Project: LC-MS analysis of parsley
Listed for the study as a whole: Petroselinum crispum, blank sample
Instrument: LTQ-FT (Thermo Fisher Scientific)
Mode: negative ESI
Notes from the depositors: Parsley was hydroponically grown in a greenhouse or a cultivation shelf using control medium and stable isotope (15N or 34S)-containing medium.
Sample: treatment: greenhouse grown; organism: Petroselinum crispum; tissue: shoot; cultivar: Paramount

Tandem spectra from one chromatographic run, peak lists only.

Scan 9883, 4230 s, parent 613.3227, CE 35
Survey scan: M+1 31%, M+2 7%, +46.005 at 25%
peak_list = [(595.3391, 100), (211.1045, 5), (569.2121, 5), (447.2448, 5), (359.1277, 3), (377.3208, 2), (429.1299, 1), (419.1645, 1), (593.0143, 1), (393.4621, 1)]

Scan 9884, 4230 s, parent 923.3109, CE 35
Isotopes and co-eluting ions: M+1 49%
peak_list = [(727.1114, 100), (905.2355, 14), (875.1790, 7), (781.1810, 5), (551.3181, 3), (709.2866, 2), (887.5557, 2), (819.0737, 2), (533.1168, 1)]

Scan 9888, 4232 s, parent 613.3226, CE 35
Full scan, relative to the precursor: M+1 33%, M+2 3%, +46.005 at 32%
peak_list = [(595.2963, 100), (569.3344, 5), (359.1687, 3), (211.1975, 3), (447.0740, 2), (550.0511, 1), (394.6982, 1), (540.0654, 1), (593.0730, 1), (577.3543, 1), (547.1290, 1)]

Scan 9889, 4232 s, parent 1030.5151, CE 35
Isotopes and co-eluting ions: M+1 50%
peak_list = [(563.3270, 100), (306.0675, 50), (986.3794, 13), (968.5416, 12), (970.2893, 8), (876.2462, 6), (723.3663, 5), (1012.6024, 4), (549.5957, 3), (696.9373, 3), (999.6995, 3), (605.3209, 3), (725.6396, 3), (644.2596, 2)]

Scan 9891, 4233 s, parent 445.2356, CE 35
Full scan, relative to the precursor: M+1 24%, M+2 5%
peak_list = [(277.2856, 100), (381.0558, 3), (401.3825, 3), (427.3026, 2), (399.2053, 1), (167.0882, 1)]

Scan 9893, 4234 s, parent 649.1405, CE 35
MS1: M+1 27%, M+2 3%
peak_list = [(605.2878, 100), (473.4623, 8), (415.1727, 6), (397.1706, 6), (587.5306, 6), (527.4861, 4), (274.2183, 3), (631.3895, 3), (613.2244, 3), (595.5279, 3), (272.2458, 2), (606.8500, 2), (569.4211, 1), (603.0505, 1)]

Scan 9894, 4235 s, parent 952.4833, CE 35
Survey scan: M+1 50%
peak_list = [(865.3515, 100), (934.2712, 82), (847.4943, 65), (908.4949, 31), (325.2567, 30), (543.2902, 23), (821.4942, 18), (307.1388, 13), (277.1656, 8), (891.3718, 8), (587.3119, 6), (804.5279, 5), (351.3423, 5), (308.1374, 4)]

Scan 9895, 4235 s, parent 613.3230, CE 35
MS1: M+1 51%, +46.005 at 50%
peak_list = [(595.3773, 100), (447.1725, 4), (211.2145, 4), (569.3171, 4), (359.1754, 3), (567.1762, 2), (419.1639, 2), (401.3038, 2), (592.9559, 1), (377.4358, 1), (604.0841, 1), (509.3137, 1)]

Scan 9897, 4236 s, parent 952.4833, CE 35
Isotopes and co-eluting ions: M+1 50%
peak_list = [(866.3915, 100), (848.3372, 81), (935.4171, 72), (909.5485, 29), (544.3403, 17), (543.2552, 17), (325.1704, 16), (308.2790, 14), (326.1708, 11), (822.4843, 9), (865.5132, 9), (892.4330, 8), (307.3391, 5), (805.4583, 5)]

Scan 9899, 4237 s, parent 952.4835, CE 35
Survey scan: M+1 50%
peak_list = [(865.4460, 100), (934.3328, 71), (847.4304, 53), (543.4012, 26), (908.5150, 19), (325.2284, 19), (307.1353, 9), (674.4308, 8), (891.4899, 8), (308.1527, 7), (821.5796, 6), (738.2374, 6), (587.3508, 5), (692.2193, 4)]

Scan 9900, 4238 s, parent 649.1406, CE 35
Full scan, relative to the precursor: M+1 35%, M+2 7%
peak_list = [(605.1796, 100), (397.2039, 9), (587.5042, 7), (272.1947, 4), (473.4248, 4), (631.1014, 4), (273.0544, 3), (274.1350, 3), (375.3879, 3), (595.3232, 2), (415.3497, 2), (254.0625, 2), (589.5253, 2), (612.9582, 2)]

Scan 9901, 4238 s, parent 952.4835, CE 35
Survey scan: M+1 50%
peak_list = [(866.3755, 100), (935.3058, 90), (848.4284, 49), (909.4340, 27), (325.2117, 22), (544.2847, 15), (543.3107, 12), (326.2408, 9), (822.5460, 6), (674.3675, 6), (675.2946, 6), (805.3489, 6), (892.3065, 5), (308.1802, 5)]

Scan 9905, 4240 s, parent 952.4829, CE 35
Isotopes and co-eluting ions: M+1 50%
peak_list = [(865.4336, 100), (934.3416, 88), (847.3746, 64), (325.2457, 28), (908.5567, 24), (543.3418, 22), (674.2434, 9), (891.4142, 8), (307.1021, 8), (821.3961, 8), (692.1957, 7), (587.3310, 6), (526.4129, 6), (308.2718, 6)]

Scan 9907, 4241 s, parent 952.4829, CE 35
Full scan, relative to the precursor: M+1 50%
peak_list = [(935.4146, 100), (866.4167, 96), (848.2726, 76), (909.4748, 32), (325.2801, 23), (865.7023, 22), (544.2999, 19), (822.5416, 13), (543.2708, 12), (326.3656, 12), (693.2726, 11), (307.3331, 10), (892.5892, 9), (308.1788, 6)]

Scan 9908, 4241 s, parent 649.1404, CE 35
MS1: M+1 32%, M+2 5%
peak_list = [(605.1429, 100), (272.1027, 35), (273.1679, 12), (397.1592, 9), (254.0487, 8), (473.5370, 7), (587.3855, 6), (274.2286, 6), (415.1711, 6), (256.2326, 6), (255.1173, 6), (595.5253, 4), (631.3626, 3), (210.2641, 3)]

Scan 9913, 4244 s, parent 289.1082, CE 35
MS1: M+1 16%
peak_list = [(245.1037, 100), (271.2521, 74), (217.2148, 61), (201.1199, 61), (227.2065, 16), (199.1911, 7), (189.1476, 4), (155.0077, 3), (187.1209, 2), (230.0968, 2), (273.1933, 2)]

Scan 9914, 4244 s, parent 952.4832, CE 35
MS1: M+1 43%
peak_list = [(867.5584, 100), (936.4804, 99), (849.4856, 67), (866.6352, 18), (544.5977, 17), (909.9805, 12), (545.3727, 12), (848.7831, 11), (325.0948, 9), (908.6661, 8), (543.3248, 7), (893.4379, 7), (823.5561, 6), (327.1251, 5)]

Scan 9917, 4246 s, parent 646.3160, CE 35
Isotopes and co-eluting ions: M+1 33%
peak_list = [(272.0597, 100), (273.1353, 29), (254.1510, 23), (374.3773, 14), (373.2316, 13), (210.0635, 6), (306.1488, 5), (255.1275, 5), (587.1694, 5), (605.1451, 3), (563.3177, 2), (307.2318, 1), (628.4803, 1), (629.1161, 1)]

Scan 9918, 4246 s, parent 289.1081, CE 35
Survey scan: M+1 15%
peak_list = [(245.0939, 100), (217.0989, 74), (201.1972, 61), (271.2482, 58), (227.0673, 22), (199.1540, 9), (189.1654, 6), (154.9905, 2), (230.2215, 2), (273.1646, 2)]

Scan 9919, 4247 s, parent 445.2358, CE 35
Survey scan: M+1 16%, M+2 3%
peak_list = [(277.2962, 100), (381.0308, 5), (401.3214, 2), (427.3136, 1), (167.0885, 1)]

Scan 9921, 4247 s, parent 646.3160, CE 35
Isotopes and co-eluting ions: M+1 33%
peak_list = [(272.1531, 100), (254.1344, 35), (273.2228, 34), (274.1744, 16), (375.3912, 13), (374.4039, 12), (564.3394, 9), (602.0572, 8), (583.8422, 6), (588.2449, 6), (255.0355, 6), (606.0622, 5), (210.1895, 5), (518.2051, 5)]

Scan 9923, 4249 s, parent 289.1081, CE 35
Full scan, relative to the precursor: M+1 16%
peak_list = [(245.1233, 100), (217.2284, 72), (201.0731, 59), (271.2619, 45), (227.1281, 25), (199.1875, 7), (189.2221, 6), (230.0982, 3), (273.1412, 2), (155.0302, 1), (209.0986, 1)]

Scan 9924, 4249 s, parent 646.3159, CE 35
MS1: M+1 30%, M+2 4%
peak_list = [(272.1181, 100), (273.0479, 33), (254.1537, 23), (374.3284, 14), (375.3647, 13), (274.0480, 12), (255.0349, 10), (373.3739, 7), (256.0570, 6), (308.1531, 5), (601.9702, 5), (588.2430, 5), (604.1065, 5), (606.4373, 3)]

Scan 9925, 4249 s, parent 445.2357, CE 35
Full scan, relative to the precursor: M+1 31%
peak_list = [(277.2195, 100), (381.1015, 3), (401.2147, 1), (166.9007, 1), (399.3005, 1)]

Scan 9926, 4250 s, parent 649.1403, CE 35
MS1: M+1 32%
peak_list = [(606.1981, 100), (272.1053, 28), (604.3586, 15), (273.0789, 11), (631.8234, 10), (397.2267, 9), (255.2035, 6), (621.3443, 6), (501.3380, 5), (432.2760, 5), (595.4296, 4), (375.9257, 4), (254.0283, 4), (393.7733, 3)]

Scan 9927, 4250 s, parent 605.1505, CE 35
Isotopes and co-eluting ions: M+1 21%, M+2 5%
peak_list = [(269.0657, 100), (270.0937, 85), (564.3749, 83), (563.7453, 67), (546.1384, 66), (474.1854, 40), (473.2330, 16), (443.3672, 9), (444.2048, 6), (570.2158, 6), (312.2339, 5), (560.6442, 4), (579.1220, 3), (456.1559, 3)]

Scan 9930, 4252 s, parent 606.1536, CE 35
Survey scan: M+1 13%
peak_list = [(270.1553, 100), (564.1718, 98), (268.9860, 83), (546.2809, 43), (474.2758, 42), (473.1746, 20), (563.4391, 19), (569.9147, 5), (558.5967, 5), (312.1110, 4), (443.4733, 3), (587.2476, 3), (572.4255, 3), (588.2746, 3)]

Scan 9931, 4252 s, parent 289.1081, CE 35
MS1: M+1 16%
peak_list = [(271.1888, 100), (245.0765, 99), (246.2206, 93), (218.0668, 73), (217.0689, 64), (201.1657, 51), (202.2045, 49), (272.2951, 36), (228.1917, 23), (200.0710, 16), (227.0886, 14), (199.1608, 8), (189.2030, 7), (190.1703, 7)]

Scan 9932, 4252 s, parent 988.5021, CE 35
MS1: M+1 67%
peak_list = [(306.1927, 100), (970.3354, 37), (880.9578, 15), (978.9814, 9), (927.4978, 9), (926.6794, 6), (912.4177, 6), (954.6453, 6), (288.2074, 5), (496.9796, 5), (763.8973, 4), (923.8285, 4), (423.3632, 4), (704.3916, 4)]

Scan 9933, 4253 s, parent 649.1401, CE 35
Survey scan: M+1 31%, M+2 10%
peak_list = [(606.1606, 100), (272.1111, 24), (397.2328, 20), (273.2817, 20), (605.4236, 13), (607.1018, 10), (274.3133, 10), (255.2176, 9), (604.3801, 9), (506.5269, 9), (375.2872, 9), (574.4218, 7), (632.5678, 7), (530.1697, 7)]
